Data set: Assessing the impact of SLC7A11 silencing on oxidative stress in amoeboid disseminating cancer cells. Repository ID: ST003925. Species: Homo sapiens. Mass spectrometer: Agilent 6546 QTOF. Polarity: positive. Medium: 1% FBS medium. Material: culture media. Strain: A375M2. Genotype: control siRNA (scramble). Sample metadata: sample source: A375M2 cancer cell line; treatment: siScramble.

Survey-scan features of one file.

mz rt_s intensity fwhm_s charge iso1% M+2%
668.010 398 8.0e3 27 - - -
609.182 398 7.1e3 20 1 35 -
463.144 398 7.1e3 17 - - -
367.992 399 1.4e4 20 - - -
523.980 399 1.2e4 28 - - -
124.036 400 1.0e4 29 - - -
170.048 400 6.5e3 23 - - -
276.093 401 2.4e4 28 - - -
492.046 401 1.7e4 28 1 22 11
112.049 401 1.2e4 4 - - -
425.185 401 7.6e3 17 1 39 -
271.125 401 6.3e3 7 - - -
143.080 402 4.0e4 32 - - -
581.184 402 3.6e4 18 - - -
128.070 402 2.8e4 34 - - -
587.200 402 2.2e4 17 1 26 -
211.096 402 1.7e4 32 - - -
182.044 402 1.6e4 30 - - -
210.104 402 1.3e4 8 - - -
249.053 402 1.2e4 29 - - -
150.076 402 1.1e4 5 - - -
314.217 402 1.1e4 7 - - -
167.080 402 9.4e3 33 - - -
763.163 402 6.9e3 12 1 39 -
150.054 402 6.6e3 7 - - -
689.990 402 6.5e3 27 - - -
151.047 402 6.3e3 29 - - -
301.141 403 1.8e4 19 - - -
254.112 403 1.7e4 41 - - -
661.994 403 1.3e4 31 - - -
757.147 403 1.2e4 19 - - -
330.200 403 9.4e3 9 - - -
185.100 403 9.4e3 9 - - -
136.038 403 8.9e3 30 - - -
432.235 403 8.5e3 17 1 22 -
779.124 403 8.3e3 21 - - -
266.079 403 7.4e3 31 - - -
785.142 403 6.5e3 22 - - -
111.063 403 6.2e3 31 - - -
229.153 404 4.4e4 6 1 15 -
231.096 404 4.1e4 7 1 12 -
123.067 404 2.5e4 5 - - -
253.078 404 1.7e4 10 - - -
603.165 404 1.4e4 20 1 25 -
105.044 404 1.4e4 5 - - -
174.122 404 1.4e4 6 - - -
540.157 404 7.4e3 7 - - -
285.164 404 7.4e3 21 - - -
213.085 404 7.3e3 13 - - -
445.005 404 6.8e3 8 - - -
581.119 405 2.5e4 4 - - -
107.072 405 1.4e4 5 - - -
137.046 405 1.2e4 5 - - -
108.043 405 1.0e4 13 - - -
122.059 405 8.1e3 8 - - -
157.096 405 6.7e3 9 - - -
472.110 407 2.5e4 7 1 26 -
600.151 407 1.4e4 5 - - -
181.059 407 7.1e3 7 - - -
278.569 408 3.0e4 6 - - -
291.067 408 2.1e4 6 - - -
148.063 408 9.8e3 5 - - -
204.133 408 9.5e3 5 - - -
1248.307 408 8.9e3 4 2 93 -
238.022 409 4.8e4 6 1 9 9
102.054 409 4.4e4 6 - - -
1237.817 409 3.6e4 4 2 222 -
427.089 409 3.2e4 6 1 15 -
134.048 409 2.8e4 6 - - -
473.095 409 2.6e4 6 1 17 -
384.091 409 2.4e4 6 1 20 -
246.045 409 2.2e4 6 - - -
620.214 409 2.2e4 5 - - -
248.061 409 2.1e4 6 - - -
165.024 409 2.1e4 12 - - -
309.077 409 1.9e4 6 - - -
133.053 409 1.9e4 6 - - -
142.031 409 1.9e4 6 - - -
616.158 409 1.8e4 6 1 50 -
1546.895 409 1.8e4 4 2 107 -
185.037 409 1.6e4 6 - - -
1236.317 409 1.6e4 5 - - -
1240.316 409 1.5e4 6 - - -
233.057 409 1.4e4 6 - - -
294.066 409 1.3e4 6 - - -
145.052 409 1.2e4 5 - - -
270.056 409 1.1e4 5 - - -
301.572 409 1.1e4 5 - - -
342.056 409 1.0e4 5 - - -
260.079 409 1.0e4 6 - - -
1325.296 409 1.0e4 4 1 81 -
489.120 409 1.0e4 6 - - -
556.131 409 9.9e3 6 - - -
247.053 409 9.4e3 5 - - -
1236.813 409 7.9e3 4 - - -
214.023 409 7.8e3 5 - - -
1325.800 409 7.7e3 4 2 108 -
212.007 409 7.5e3 5 - - -
109.051 409 7.4e3 7 - - -
1444.701 409 7.3e3 4 - - -
